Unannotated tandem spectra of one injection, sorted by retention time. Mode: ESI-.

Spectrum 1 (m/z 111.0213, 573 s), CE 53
76.018:19; 91.991:47; 105.848:24; 111.021:100

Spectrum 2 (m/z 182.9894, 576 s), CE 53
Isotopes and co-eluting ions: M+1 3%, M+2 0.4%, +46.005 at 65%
68.996:100; 112.987:26

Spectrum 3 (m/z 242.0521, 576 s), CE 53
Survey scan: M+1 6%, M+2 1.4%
61.988:100; 91.991:2

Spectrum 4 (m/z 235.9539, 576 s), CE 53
60.073:2; 61.988:100; 63.181:2; 71.092:2

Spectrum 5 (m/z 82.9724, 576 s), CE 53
51.925:88; 54.222:84; 54.378:72; 54.595:87; 65.670:100; 65.847:89; 69.578:93

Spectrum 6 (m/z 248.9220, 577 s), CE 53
61.988:14; 91.989:23; 91.994:19; 99.927:100; 104.099:13; 227.245:18

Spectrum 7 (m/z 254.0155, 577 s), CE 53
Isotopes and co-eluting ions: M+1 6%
51.186:5; 52.150:5; 53.153:5; 53.278:4; 54.138:5; 61.988:100; 91.872:6; 91.993:13; 111.291:6; 125.282:5; 127.278:6; 134.677:7

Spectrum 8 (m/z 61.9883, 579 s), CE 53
61.988:100

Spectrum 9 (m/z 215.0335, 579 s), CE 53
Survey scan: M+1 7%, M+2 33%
54.993:34; 61.989:100; 62.015:34; 73.887:49; 79.027:32; 91.990:71; 105.105:35; 122.896:76; 122.962:38; 143.891:38; 147.953:32

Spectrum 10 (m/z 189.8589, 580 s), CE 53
61.988:100; 63.011:13; 143.866:75; 161.877:33

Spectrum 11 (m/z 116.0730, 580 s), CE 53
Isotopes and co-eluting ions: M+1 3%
57.540:40; 59.335:40; 84.363:44; 84.453:52; 84.748:46; 91.989:63; 96.820:47; 116.073:100

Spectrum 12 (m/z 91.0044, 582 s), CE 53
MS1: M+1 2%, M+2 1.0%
51.923:65; 72.610:100

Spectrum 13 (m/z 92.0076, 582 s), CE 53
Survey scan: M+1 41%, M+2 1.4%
90.746:48; 91.991:100

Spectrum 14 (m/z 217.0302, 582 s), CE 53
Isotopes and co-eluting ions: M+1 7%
61.988:48; 73.041:42; 91.990:98; 92.021:33; 124.893:39; 130.089:100; 173.149:34; 187.109:55

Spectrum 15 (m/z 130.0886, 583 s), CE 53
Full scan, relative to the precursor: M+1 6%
61.988:73; 72.064:26; 74.021:26; 112.854:25; 130.089:100

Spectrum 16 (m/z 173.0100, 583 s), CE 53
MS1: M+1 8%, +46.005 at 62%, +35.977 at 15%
76.971:27; 91.989:10; 91.994:8; 94.982:11; 114.109:8; 139.048:9; 154.949:100

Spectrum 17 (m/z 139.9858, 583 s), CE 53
91.989:24; 91.994:22; 95.935:100; 139.986:26

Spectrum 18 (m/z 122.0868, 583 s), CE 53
60.194:86; 74.230:88; 79.855:98; 91.991:98; 93.571:100

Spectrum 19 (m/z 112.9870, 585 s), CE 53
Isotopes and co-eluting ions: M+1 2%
68.996:100; 112.987:3

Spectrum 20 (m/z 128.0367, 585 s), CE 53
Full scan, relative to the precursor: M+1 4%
50.405:4; 51.288:4; 54.314:4; 60.593:4; 77.969:5; 100.923:5; 128.037:100

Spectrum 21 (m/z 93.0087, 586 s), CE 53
65.015:54; 65.999:36; 91.054:34; 93.011:100

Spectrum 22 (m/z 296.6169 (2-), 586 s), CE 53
53.206:30; 59.039:30; 66.124:27; 69.890:30; 74.976:28; 79.958:100; 80.966:92; 89.407:32; 91.989:86; 91.994:45; 210.329:32; 240.377:36; 266.445:34; 299.895:34; 302.795:35; 454.385:35; 484.279:36; 524.829:33

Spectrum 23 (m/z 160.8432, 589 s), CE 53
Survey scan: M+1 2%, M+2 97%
50.912:2; 53.049:2; 91.991:3; 110.129:2; 160.843:100

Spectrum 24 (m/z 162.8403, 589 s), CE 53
81.729:4; 91.990:6; 106.514:4; 154.205:4; 162.840:100

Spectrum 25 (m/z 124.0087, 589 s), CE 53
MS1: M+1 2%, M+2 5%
79.958:39; 80.966:100; 91.989:4; 124.009:12

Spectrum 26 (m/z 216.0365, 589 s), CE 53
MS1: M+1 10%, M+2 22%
53.710:92; 57.119:91; 60.731:88; 67.382:97; 80.084:100

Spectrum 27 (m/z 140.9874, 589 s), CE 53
56.313:74; 56.850:67; 61.473:70; 62.810:76; 79.432:80; 79.844:85; 85.182:84; 101.033:85; 122.788:100; 137.841:82

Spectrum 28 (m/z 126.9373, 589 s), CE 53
50.654:13; 53.804:12; 58.848:11; 60.260:13; 62.775:14; 68.695:14; 71.355:14; 79.553:16; 82.947:100; 91.990:29; 93.767:15; 95.840:16

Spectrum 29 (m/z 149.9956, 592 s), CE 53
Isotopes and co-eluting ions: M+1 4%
79.107:63; 87.121:83; 91.993:94; 106.006:93; 149.995:100

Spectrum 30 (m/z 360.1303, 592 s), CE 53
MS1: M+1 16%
51.939:11; 74.884:14; 76.989:13; 93.036:17; 101.987:12; 119.052:29; 138.139:14; 148.912:15; 159.930:15; 163.042:36; 180.068:100; 207.266:13; 207.932:16; 219.838:15; 227.228:15; 261.968:15; 282.220:17

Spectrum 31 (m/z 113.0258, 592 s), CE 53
68.996:100; 85.030:4; 91.991:2

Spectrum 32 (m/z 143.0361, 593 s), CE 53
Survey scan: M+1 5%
57.902:84; 59.947:88; 71.014:100; 137.926:96

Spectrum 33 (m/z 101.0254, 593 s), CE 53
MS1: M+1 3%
53.077:78; 54.148:81; 56.452:74; 59.906:82; 61.866:77; 69.661:79; 70.118:82; 83.936:80; 88.425:100

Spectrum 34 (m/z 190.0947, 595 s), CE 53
66.925:10; 75.013:24; 83.887:14; 91.992:13; 99.056:46; 104.024:15; 127.078:76; 161.045:11; 172.071:71; 176.131:12; 190.095:100

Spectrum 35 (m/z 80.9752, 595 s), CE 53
55.637:77; 60.441:80; 63.204:99; 68.128:100

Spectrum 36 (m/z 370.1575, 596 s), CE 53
91.992:100; 96.102:37; 158.876:41; 190.095:82; 237.182:46; 346.716:38

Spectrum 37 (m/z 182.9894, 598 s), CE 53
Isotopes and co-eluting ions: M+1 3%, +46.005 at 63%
68.996:100; 112.987:24

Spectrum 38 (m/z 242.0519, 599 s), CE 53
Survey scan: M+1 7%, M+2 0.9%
61.988:100

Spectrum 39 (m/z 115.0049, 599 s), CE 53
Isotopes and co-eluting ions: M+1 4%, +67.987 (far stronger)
61.889:37; 71.014:100; 82.907:41; 91.991:62

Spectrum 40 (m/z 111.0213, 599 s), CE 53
78.960:65; 83.868:50; 91.988:72; 91.993:90; 111.021:100

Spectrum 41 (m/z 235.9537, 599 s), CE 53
61.988:100; 119.919:5; 173.976:5; 229.818:5

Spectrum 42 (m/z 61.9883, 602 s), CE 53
61.988:100

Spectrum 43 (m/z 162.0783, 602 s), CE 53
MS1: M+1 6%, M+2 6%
50.388:57; 53.457:71; 67.396:55; 70.333:63; 73.414:76; 75.660:77; 89.779:63; 91.263:66; 91.990:100; 133.950:67

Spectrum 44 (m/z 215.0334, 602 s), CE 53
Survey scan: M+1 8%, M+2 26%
91.990:100; 101.851:46; 116.126:44; 122.896:76; 123.959:41

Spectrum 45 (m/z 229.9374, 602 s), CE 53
66.990:11; 68.996:100; 69.999:32; 91.991:18; 97.932:32; 112.987:24; 163.868:12; 182.993:12

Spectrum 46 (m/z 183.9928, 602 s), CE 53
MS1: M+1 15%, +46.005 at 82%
68.996:100; 69.999:43; 81.088:12; 91.992:23; 113.990:18; 136.116:17

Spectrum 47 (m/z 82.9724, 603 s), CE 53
60.015:96; 69.462:100

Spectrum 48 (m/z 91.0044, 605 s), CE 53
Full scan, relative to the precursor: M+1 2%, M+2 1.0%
53.589:100; 66.279:88

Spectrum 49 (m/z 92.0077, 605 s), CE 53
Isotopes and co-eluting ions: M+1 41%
60.688:85; 67.630:89; 79.095:95; 86.172:100

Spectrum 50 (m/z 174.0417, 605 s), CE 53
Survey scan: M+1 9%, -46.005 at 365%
86.025:63; 91.992:18; 114.021:100; 152.140:18; 174.041:25

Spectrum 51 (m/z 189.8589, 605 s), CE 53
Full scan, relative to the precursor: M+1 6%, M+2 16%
61.988:100; 75.006:14; 79.871:11; 91.990:15; 119.944:14; 143.867:72; 161.877:35

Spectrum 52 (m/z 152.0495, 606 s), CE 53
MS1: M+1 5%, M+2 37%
61.790:85; 99.785:100

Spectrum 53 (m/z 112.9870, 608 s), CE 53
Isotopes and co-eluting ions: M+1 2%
68.996:100; 112.987:3

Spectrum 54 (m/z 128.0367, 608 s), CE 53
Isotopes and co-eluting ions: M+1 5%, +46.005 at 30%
60.264:4; 75.148:4; 80.548:4; 110.802:5; 128.037:100

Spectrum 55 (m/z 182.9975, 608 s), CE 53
68.996:100; 80.966:5; 101.026:6; 112.987:27

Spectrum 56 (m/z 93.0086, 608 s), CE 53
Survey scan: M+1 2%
60.187:31; 64.482:38; 65.015:58; 82.266:38; 93.010:100

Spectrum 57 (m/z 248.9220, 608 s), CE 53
60.068:13; 60.921:12; 61.988:35; 91.989:18; 91.993:30; 99.927:100; 102.912:15; 102.980:15; 109.845:14; 110.105:14; 115.922:19; 219.780:17

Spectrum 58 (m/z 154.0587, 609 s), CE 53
51.412:81; 63.020:77; 66.822:79; 73.109:73; 77.036:70; 79.848:83; 84.367:80; 121.983:100; 145.415:83

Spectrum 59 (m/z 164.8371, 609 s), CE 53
80.052:39; 91.992:48; 101.026:100; 130.166:41; 144.104:45

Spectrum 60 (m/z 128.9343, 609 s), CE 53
50.279:30; 54.283:32; 69.196:35; 71.851:38; 84.944:100; 85.596:38; 87.960:42; 101.162:38

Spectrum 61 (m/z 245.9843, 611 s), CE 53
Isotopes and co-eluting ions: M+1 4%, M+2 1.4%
61.988:100; 68.996:3

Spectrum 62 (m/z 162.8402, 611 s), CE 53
76.420:29; 81.946:26; 94.785:32; 154.592:35; 162.841:100

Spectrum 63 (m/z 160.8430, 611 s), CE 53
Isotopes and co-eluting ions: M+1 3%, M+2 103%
50.865:47; 54.831:37; 58.835:39; 59.146:35; 59.641:35; 61.117:36; 91.990:100; 95.232:46; 128.671:40; 160.843:85

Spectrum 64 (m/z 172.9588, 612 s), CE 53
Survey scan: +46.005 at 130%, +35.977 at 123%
57.770:9; 58.760:7; 59.795:9; 64.153:7; 76.970:18; 91.170:9; 108.475:9; 114.518:8; 154.949:100

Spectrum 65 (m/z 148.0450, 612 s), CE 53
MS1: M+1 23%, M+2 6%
65.026:84; 74.968:83; 91.989:100; 117.841:82; 146.061:72

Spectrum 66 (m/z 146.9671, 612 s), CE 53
54.829:8; 61.988:100; 83.213:13; 83.756:10; 123.805:10; 144.983:10

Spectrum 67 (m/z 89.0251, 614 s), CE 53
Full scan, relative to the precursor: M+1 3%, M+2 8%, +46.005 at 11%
53.437:3; 55.565:2; 68.962:3; 71.014:5; 89.025:100

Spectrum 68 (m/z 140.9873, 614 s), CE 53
68.991:92; 91.993:100; 110.120:95; 139.085:99

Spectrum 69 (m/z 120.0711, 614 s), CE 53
61.040:22; 61.989:50; 91.990:37; 120.071:100

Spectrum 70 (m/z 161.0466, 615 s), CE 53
50.323:72; 54.287:77; 58.353:73; 58.734:75; 73.820:77; 84.483:100; 91.405:86; 91.994:92; 97.229:86; 123.649:95; 158.797:94

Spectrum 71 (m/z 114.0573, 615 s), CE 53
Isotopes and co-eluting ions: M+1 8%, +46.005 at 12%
70.098:21; 75.891:21; 91.988:52; 91.993:41; 109.891:26; 114.057:100

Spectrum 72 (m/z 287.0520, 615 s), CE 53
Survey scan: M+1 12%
64.924:39; 91.990:100; 111.021:79; 137.111:47; 214.915:66

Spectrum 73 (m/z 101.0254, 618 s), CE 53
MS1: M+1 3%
57.034:31; 62.986:30; 67.000:26; 72.922:30; 84.952:42; 86.997:29; 91.988:29; 101.026:100

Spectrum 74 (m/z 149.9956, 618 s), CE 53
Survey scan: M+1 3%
91.991:100; 106.006:48; 129.031:49; 149.995:64

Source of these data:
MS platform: Thermo Q Exactive Orbitrap
This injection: run type: pooled QC; chromatography: HILIC; Merck SeQuant ZIC-HILIC (150 x 2.1 mm, 5 µm); material: Duodenum; sample source: Quality Control
Dataset: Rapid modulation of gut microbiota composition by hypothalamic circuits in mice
